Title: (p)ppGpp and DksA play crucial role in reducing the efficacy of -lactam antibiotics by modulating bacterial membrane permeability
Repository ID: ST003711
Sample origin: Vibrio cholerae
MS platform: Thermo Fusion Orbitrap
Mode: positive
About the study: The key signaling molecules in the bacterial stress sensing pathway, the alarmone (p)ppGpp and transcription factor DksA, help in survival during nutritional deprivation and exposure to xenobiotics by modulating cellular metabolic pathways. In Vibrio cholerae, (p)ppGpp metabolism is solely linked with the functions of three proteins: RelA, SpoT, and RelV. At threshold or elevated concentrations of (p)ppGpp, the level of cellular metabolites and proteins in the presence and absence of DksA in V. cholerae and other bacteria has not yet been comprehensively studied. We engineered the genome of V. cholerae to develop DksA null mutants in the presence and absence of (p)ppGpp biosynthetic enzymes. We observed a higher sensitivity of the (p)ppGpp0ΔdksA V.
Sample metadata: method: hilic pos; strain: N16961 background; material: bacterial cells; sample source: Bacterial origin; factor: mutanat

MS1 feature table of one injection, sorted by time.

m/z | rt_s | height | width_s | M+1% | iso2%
709.703 | 174 | 7.9e3 | 7 | - | -
725.677 | 174 | 7.3e3 | 7 | - | -
228.269 | 174 | 6.8e3 | 7 | - | -
356.158 | 174 | 5.9e3 | 7 | - | -
522.598 | 174 | 5.3e3 | 16 | - | -
705.709 | 174 | 5.0e3 | 7 | - | -
665.076 | 176 | 5.1e4 | 7 | - | -
418.218 | 176 | 5.0e4 | 11 | 19 | -
409.978 | 176 | 4.7e4 | 11 | - | -
499.885 | 176 | 4.0e4 | 11 | - | -
168.066 | 176 | 3.9e4 | 7 | - | -
649.102 | 176 | 3.5e4 | 7 | - | -
501.882 | 176 | 3.5e4 | 11 | - | -
144.066 | 176 | 3.2e4 | 7 | - | -
483.911 | 176 | 2.9e4 | 9 | - | -
320.145 | 176 | 2.8e4 | 9 | - | -
575.815 | 176 | 2.3e4 | 11 | - | -
485.908 | 176 | 2.2e4 | 9 | - | -
559.841 | 176 | 2.0e4 | 11 | - | -
573.817 | 176 | 1.7e4 | 11 | - | -
557.843 | 176 | 1.7e4 | 9 | - | -
411.976 | 176 | 1.7e4 | 9 | - | -
633.773 | 176 | 1.5e4 | 7 | - | -
452.971 | 176 | 1.5e4 | 9 | - | -
649.747 | 176 | 1.5e4 | 9 | - | -
503.880 | 176 | 1.4e4 | 7 | - | -
577.812 | 176 | 1.4e4 | 9 | 39 | -
723.680 | 176 | 1.1e4 | 7 | - | -
561.838 | 176 | 1.1e4 | 7 | - | -
707.706 | 176 | 1.1e4 | 7 | - | -
651.745 | 176 | 1.0e4 | 9 | - | -
403.255 | 176 | 9.9e3 | 18 | - | -
394.004 | 176 | 9.2e3 | 7 | - | -
349.197 | 176 | 8.8e3 | 7 | - | -
467.937 | 176 | 8.7e3 | 7 | - | -
631.776 | 176 | 8.3e3 | 7 | - | -
429.947 | 176 | 7.6e3 | 7 | - | -
469.934 | 176 | 6.3e3 | 7 | - | -
543.867 | 176 | 5.9e3 | 7 | - | -
541.869 | 176 | 5.7e3 | 7 | - | -
